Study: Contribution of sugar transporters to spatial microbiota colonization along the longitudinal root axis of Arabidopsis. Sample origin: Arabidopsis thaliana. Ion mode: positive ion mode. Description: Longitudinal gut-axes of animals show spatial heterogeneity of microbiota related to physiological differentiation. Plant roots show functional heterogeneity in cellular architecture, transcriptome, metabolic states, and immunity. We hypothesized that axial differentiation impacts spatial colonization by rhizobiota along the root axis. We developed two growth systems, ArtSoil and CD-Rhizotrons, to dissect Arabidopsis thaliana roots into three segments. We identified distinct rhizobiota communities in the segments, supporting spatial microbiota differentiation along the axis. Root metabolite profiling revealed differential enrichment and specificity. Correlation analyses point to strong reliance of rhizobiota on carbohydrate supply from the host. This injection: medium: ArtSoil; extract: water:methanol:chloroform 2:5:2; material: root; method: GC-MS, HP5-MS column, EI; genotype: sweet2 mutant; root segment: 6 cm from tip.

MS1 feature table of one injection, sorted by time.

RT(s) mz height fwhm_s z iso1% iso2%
596 142.0 2.9e3 2 - - -
597 174.0 1.4e3 1 - - -
597 233.1 1.3e3 2 - - -
598 228.0 1.8e3 2 - - -
599 337.1 3.2e3 1 1 26 -
599 181.1 3.0e3 2 - - -
599 156.1 2.8e3 2 - - -
599 153.0 1.9e3 2 - - -
599 68.0 1.3e3 2 - - -
599 206.0 1.1e3 1 - - -
599 283.1 6.7e3 2 1 22 10
599 238.0 1.8e3 2 - - -
599 208.9 1.3e3 2 - - -
599 171.0 1.3e3 2 - - -
599 356.0 3.0e3 2 - - -
599 158.0 2.3e3 2 - - -
599 157.0 2.1e3 2 - - -
599 267.0 1.0e4 2 1 26 21
599 355.1 9.2e3 2 1 39 25
599 191.0 5.6e3 2 1 21 21
599 261.0 2.8e3 2 1 29 25
599 444.1 2.2e3 1 - - -
599 205.0 2.0e3 2 - - -
599 204.0 1.1e3 2 - - -
599 322.9 1.1e3 1 - - -
599 250.9 1.1e3 2 - - -
600 443.2 4.3e3 2 - - -
600 339.0 1.6e3 2 - - -
600 445.1 1.3e3 2 1 33 -
600 264.9 1.1e3 1 - - -
600 66.9 1.5e3 8 - - -
600 239.1 5.3e3 2 1 26 14
600 254.1 4.4e3 2 - - -
600 255.0 1.4e3 2 - - -
600 146.1 4.6e3 3 - - -
602 114.1 7.5e3 2 - - -
602 128.1 5.9e3 2 - - -
602 111.1 5.6e3 2 1 16 -
602 104.0 1.8e3 2 - - -
602 143.1 5.2e3 2 - - -
602 103.0 4.9e3 2 - - -
602 95.0 2.6e3 2 - - -
602 219.1 2.5e3 1 - - -
602 185.0 1.4e3 3 - - -
602 144.0 1.2e3 2 - - -
602 125.0 1.2e3 2 - - -
602 303.1 2.2e3 2 1 30 -
602 169.0 1.4e3 1 - - -
602 174.0 1.2e3 3 - - -
603 243.0 2.1e3 1 - - -
603 100.0 1.9e3 3 - - -
603 139.0 2.3e3 1 - - -
603 181.0 2.0e3 2 - - -
603 224.0 1.6e3 2 - - -
603 283.1 1.5e3 2 - - -
603 156.0 1.5e3 2 - - -
603 337.0 1.3e3 2 1 28 -
604 154.0 2.3e3 2 - - -
604 275.1 1.7e3 2 1 25 -
604 157.0 1.1e3 4 - - -
604 102.0 3.3e3 2 - - -
604 204.0 1.1e3 4 - - -
604 130.0 8.8e3 3 - - -
604 129.0 6.2e3 2 - - -
605 143.1 5.6e3 2 - - -
605 141.0 4.2e3 2 - - -
605 159.0 4.0e3 2 - - -
605 83.0 2.0e3 2 - - -
605 160.0 1.3e3 2 - - -
605 125.0 2.0e3 2 - - -
606 139.9 1.3e3 2 - - -
606 217.0 1.5e3 2 - - -
608 66.9 1.4e3 6 - - -
608 141.0 2.0e3 2 - - -
608 159.0 1.4e3 2 - - -
608 143.1 3.4e3 2 - - -
608 97.0 2.4e3 2 - - -
608 88.0 1.6e3 2 - - -
608 219.1 1.7e3 2 - - -
609 229.1 2.4e3 2 - - -
610 114.0 6.3e3 2 - - -
610 128.0 1.6e3 2 - - -
611 189.0 2.0e3 1 - - -
612 373.1 3.1e3 2 1 31 24
612 140.0 1.7e3 2 - - -
613 129.1 2.1e3 2 - - -
613 185.1 1.5e3 2 - - -
613 117.0 5.9e3 2 - - -
613 116.1 4.3e3 2 - - -
613 245.0 2.0e3 1 1 22 -
613 234.0 1.3e3 1 - - -
614 125.0 2.0e3 2 - - -
614 227.0 1.2e3 2 - - -
614 197.0 1.1e3 2 - - -
614 102.0 4.1e3 2 - - -
614 214.0 1.2e3 2 - - -
615 66.9 1.4e3 4 - - -
615 218.1 1.7e3 2 - - -
615 258.0 1.5e3 2 - - -
616 243.0 1.1e3 2 - - -
616 228.0 2.3e3 2 - - -
616 217.0 1.2e3 2 - - -
617 174.1 5.5e3 2 - - -
617 248.1 5.1e3 2 1 29 18
617 290.1 1.9e3 2 1 31 16
617 175.1 1.3e3 2 - - -
617 86.0 1.5e3 4 - - -
619 257.0 2.1e3 2 1 28 -
619 111.0 1.2e3 2 - - -
619 185.1 2.2e3 2 1 19 -
620 129.0 3.0e3 1 - - -
620 113.0 1.2e3 3 - - -
622 350.1 1.6e3 2 - - -
622 142.0 2.1e3 2 - - -
622 182.0 1.2e3 2 - - -
623 129.0 2.8e3 2 - - -
623 185.1 1.3e3 2 - - -
623 218.1 4.4e3 1 1 23 12
626 257.1 4.3e3 2 - - -
627 142.0 4.0e3 2 - - -
627 283.1 1.6e3 2 1 26 -
628 258.1 2.5e3 2 1 25 10
630 156.0 2.0e3 3 - - -
630 157.0 1.1e3 2 - - -
631 229.1 7.4e3 2 1 23 12
631 129.0 3.2e3 2 - - -
631 117.0 6.9e3 2 - - -
631 146.0 2.2e3 1 - - -
631 145.0 1.5e3 2 - - -
631 132.0 2.8e3 3 - - -
631 83.0 1.9e3 2 - - -
631 185.0 1.3e3 3 - - -
631 201.0 1.2e3 2 - - -
632 142.0 3.7e3 2 - - -
633 66.9 1.6e3 31 - - -
633 101.9 1.5e3 2 - - -
634 115.0 2.5e3 4 - - -
634 116.0 1.3e3 3 - - -
634 89.0 1.2e3 3 - - -
634 283.1 5.9e3 2 1 27 10
634 337.1 3.5e3 2 1 25 13
634 82.0 2.2e3 2 - - -
634 195.0 1.6e3 2 - - -
634 88.0 1.5e3 2 - - -
634 282.0 1.3e3 2 - - -
634 224.1 8.9e3 2 1 15 9
634 352.1 2.5e3 2 1 28 -
634 70.0 2.4e3 3 - - -
634 171.0 1.6e3 2 - - -
634 157.1 5.6e3 2 1 13 -
634 83.1 1.9e3 2 - - -
634 143.0 1.3e3 3 - - -
635 111.0 2.3e3 2 - - -
635 129.0 6.1e3 2 - - -
636 209.0 2.2e3 2 1 19 -
636 252.0 1.9e3 2 - - -
636 128.0 1.6e3 5 - - -
637 174.1 1.2e3 2 - - -
638 221.0 1.4e3 2 - - -
638 350.1 7.4e3 1 1 38 23
638 188.0 1.3e3 3 - - -
638 160.0 1.3e3 2 - - -
638 262.0 1.2e3 2 - - -
639 142.0 1.9e3 2 - - -
639 144.0 1.7e3 2 - - -
642 141.0 1.6e3 2 - - -
643 255.1 6.5e3 2 1 26 22
647 139.0 1.7e3 2 - - -
647 229.0 1.3e3 2 - - -
647 95.9 1.1e3 4 - - -
648 179.0 4.0e3 2 1 16 17
648 210.9 2.2e3 2 1 23 -
649 142.0 5.1e3 2 - - -
649 239.0 1.1e3 1 1 21 -
649 206.1 3.8e3 2 - - -
649 337.1 2.1e3 2 1 19 -
649 352.1 1.6e3 2 - - -
650 283.1 2.8e3 2 1 28 -
650 99.9 2.2e3 2 - - -
650 243.0 1.3e3 2 - - -
652 97.0 2.0e3 3 - - -
653 342.0 2.9e3 2 - - -
653 221.0 4.3e3 4 - - -
653 343.0 1.9e3 2 - - -
653 415.1 9.8e3 2 1 40 -
653 503.1 6.9e3 2 1 50 -
653 399.0 3.9e3 2 1 42 30
653 417.0 3.1e3 2 1 34 19
653 324.9 1.8e3 2 - - -
653 222.0 1.2e3 4 - - -
653 205.0 1.1e3 4 - - -
654 341.0 6.6e3 2 - - -
654 505.1 2.2e3 2 - - -
654 382.9 1.6e3 2 1 38 -
654 506.1 1.2e3 2 - - -
654 248.9 1.1e3 2 1 26 -
654 199.0 1.2e3 4 - - -
654 271.1 6.9e3 2 1 25 12
654 98.0 1.5e3 3 - - -
655 113.0 1.2e3 4 - - -
655 218.0 1.2e3 2 - - -
655 117.0 7.5e3 2 - - -
655 265.1 6.7e3 2 1 25 16
655 171.0 5.5e3 2 1 16 21
655 72.1 4.6e3 3 - - -
655 263.1 4.6e3 2 1 29 -
655 143.0 3.1e3 2 - - -
655 71.0 3.0e3 3 - - -
655 85.1 2.7e3 3 - - -
655 319.0 2.7e3 2 1 34 20
655 305.1 2.2e3 2 - - -
655 129.0 2.1e3 4 - - -
655 135.0 2.0e3 3 - - -
655 155.0 1.4e3 2 - - -
655 193.0 1.4e3 2 - - -
655 203.0 1.3e3 2 - - -
655 150.9 1.2e3 3 - - -
655 175.0 1.0e4 2 1 20 20
655 335.1 8.2e3 2 1 28 17
655 101.0 7.9e3 2 - - -
655 307.1 7.7e3 2 1 28 15
655 306.1 3.7e3 2 - - -
655 192.0 3.0e3 2 - - -
655 116.0 1.6e3 3 - - -
655 99.0 1.5e3 3 - - -
655 102.0 1.4e3 3 - - -
655 217.1 5.6e3 2 - - -
655 163.0 1.9e3 2 - - -
656 156.9 1.2e3 2 - - -
657 84.0 2.6e3 2 - - -
657 209.0 1.5e3 3 - - -
658 243.0 1.9e3 2 - - -
659 123.0 2.1e3 3 - - -
659 97.1 4.4e3 3 - - -
659 99.1 3.4e3 4 - - -
659 95.0 1.5e3 2 - - -
660 81.0 1.5e3 3 - - -
660 179.0 1.2e3 2 - - -
660 109.0 1.5e3 3 - - -
661 86.0 2.3e3 4 - - -
661 200.0 1.5e3 2 - - -
661 88.9 1.6e3 4 - - -
661 112.0 1.3e3 3 - - -
661 146.0 3.6e3 4 - - -
661 88.0 2.6e3 2 - - -
661 103.0 7.6e3 2 - - -
661 118.0 5.0e3 2 - - -
661 119.0 2.5e3 3 - - -
661 162.0 1.6e3 2 - - -
662 161.1 7.4e3 2 - - -
662 243.1 6.1e3 2 1 23 16
662 100.0 6.0e3 2 - - -
662 128.0 3.9e3 2 - - -
662 145.0 1.7e3 3 - - -
662 103.9 1.3e3 3 - - -
662 201.0 1.1e3 2 - - -
662 115.1 6.2e3 2 - - -
662 101.0 6.1e3 2 - - -
662 111.0 5.0e3 2 - - -
662 141.0 3.5e3 2 - - -
662 172.0 2.3e3 2 - - -
662 83.0 2.1e3 3 - - -
662 275.1 2.1e3 2 1 20 15
662 159.0 2.0e3 2 - - -
662 142.0 1.7e3 1 - - -
662 185.0 1.6e3 2 - - -
662 129.0 2.8e3 2 - - -
662 102.0 1.5e3 4 - - -
662 114.0 1.4e3 2 - - -
662 227.1 1.8e3 3 - - -
662 143.0 1.9e3 2 - - -
663 331.0 1.4e3 24 - - -
663 341.0 1.5e3 2 - - -
663 355.0 1.1e3 2 - - -
664 221.0 2.7e3 2 - - -
666 172.1 2.7e3 2 - - -
666 113.1 7.5e3 2 1 14 -
666 173.1 6.0e3 2 - - -
666 214.1 5.8e3 2 - - -
666 121.1 5.6e3 2 1 13 25
666 70.0 5.4e3 2 - - -
666 116.0 4.4e3 2 - - -
666 87.0 4.4e3 2 - - -
666 115.0 3.7e3 3 - - -
666 61.0 3.6e3 2 - - -
666 137.1 3.2e3 2 - - -
666 82.1 2.8e3 2 - - -
666 93.0 2.4e3 2 - - -
666 89.0 2.3e3 2 - - -
666 171.0 2.2e3 2 - - -
666 187.0 1.4e3 2 - - -
666 68.0 1.3e3 2 - - -
666 124.1 1.2e3 2 - - -
667 96.1 8.9e3 2 - - -
667 132.0 7.6e3 2 - - -
667 72.1 7.6e3 2 - - -
667 201.1 6.2e3 2 1 22 10
667 95.1 5.8e3 2 - - -
667 71.1 5.4e3 2 - - -
667 81.0 3.0e3 2 - - -
667 228.1 1.9e3 2 - - -
667 88.0 1.7e3 2 - - -
667 227.1 1.5e3 2 - - -
667 138.1 1.4e3 2 - - -
667 199.0 1.4e3 3 - - -
667 108.0 1.2e3 3 - - -
667 67.0 3.1e3 2 - - -
667 185.0 3.1e3 2 - - -
667 110.0 2.5e3 2 - - -
667 101.0 2.4e3 3 - - -
667 208.0 2.3e3 2 - - -
668 191.0 5.2e3 2 1 24 17
669 86.0 1.6e3 4 - - -
669 142.1 3.1e3 2 - - -
669 268.0 1.5e3 2 - - -
669 289.1 1.1e3 2 - - -
669 267.0 3.4e3 2 - - -
669 349.1 2.1e3 2 1 30 -
669 369.1 2.5e3 2 1 29 -
670 217.0 2.0e3 2 - - -
670 205.0 1.6e3 2 - - -
670 355.0 1.2e3 2 1 37 25
671 221.0 3.2e3 2 - - -
671 341.0 1.4e3 3 - - -
672 114.0 2.2e3 2 - - -
674 128.1 5.7e3 2 - - -
674 61.0 2.6e3 5 - - -
674 143.0 2.3e3 3 - - -
674 293.0 1.5e3 2 - - -
674 348.1 2.0e3 2 - - -
674 223.0 1.1e3 2 - - -
674 189.1 4.5e3 2 - - -
674 216.1 7.0e3 2 - - -
674 245.1 3.0e3 2 - - -
674 349.1 3.0e3 2 1 33 -
674 116.0 2.9e3 2 - - -
674 146.0 2.6e3 2 - - -
674 160.0 2.3e3 2 - - -
674 221.0 2.1e3 2 - - -
674 244.0 2.1e3 2 - - -
675 306.1 7.0e3 2 1 28 15
675 72.1 5.5e3 4 - - -
675 334.1 4.7e3 2 1 35 14
675 292.1 4.2e3 2 - - -
675 163.1 3.5e3 2 - - -
675 172.0 3.0e3 2 - - -
675 190.0 2.7e3 2 - - -
675 205.0 1.8e3 2 - - -
675 143.9 1.5e3 2 - - -
675 133.0 1.0e4 3 - - -
675 142.0 4.1e3 2 - - -
675 70.0 3.8e3 3 - - -
675 115.0 3.2e3 3 - - -
676 121.5 4.8e3 2 - - -
676 140.0 3.1e3 2 - - -
676 228.0 1.9e3 2 - - -
676 214.0 2.2e3 2 - - -
676 112.0 1.6e3 2 - - -
676 273.0 1.3e3 2 - - -
676 154.0 2.5e3 2 - - -
676 141.0 1.5e3 3 - - -
676 93.8 1.4e3 2 - - -
676 82.0 1.2e3 4 - - -
676 96.0 2.3e3 3 - - -
676 237.0 1.9e3 2 - - -
676 283.1 1.2e3 2 - - -
676 240.0 1.2e3 2 1 28 -
677 84.0 9.3e3 2 - - -
677 186.0 2.3e3 1 - - -
677 254.0 2.0e3 3 - - -
677 276.0 1.6e3 1 - - -
677 297.1 2.2e3 2 1 23 -
677 170.0 1.3e3 3 - - -
677 198.1 1.6e3 2 - - -
677 224.0 1.6e3 2 - - -
679 216.1 8.5e3 2 1 21 -
679 246.1 7.3e3 2 - - -
679 172.1 6.5e3 2 - - -
679 129.0 2.3e3 3 - - -
679 214.1 2.3e3 2 - - -
679 221.0 2.0e3 2 - - -
679 68.0 1.8e3 2 - - -
679 128.1 1.4e3 2 - - -
679 88.0 1.2e3 2 - - -
680 100.0 8.4e3 2 - - -
680 143.0 7.6e3 2 - - -
680 142.0 5.7e3 2 - - -
680 146.1 4.9e3 2 - - -
680 144.8 2.7e3 2 - - -
680 114.0 1.9e3 2 - - -
680 102.0 1.8e3 2 - - -
680 248.0 1.1e3 2 - - -
680 144.1 2.8e3 2 - - -
680 247.1 2.4e3 2 - - -
680 112.0 1.2e3 3 - - -
680 218.0 1.3e3 2 - - -
683 144.1 4.4e3 2 - - -
683 361.0 1.1e3 1 - - -
683 116.0 3.5e3 3 - - -
683 110.0 2.4e3 3 - - -
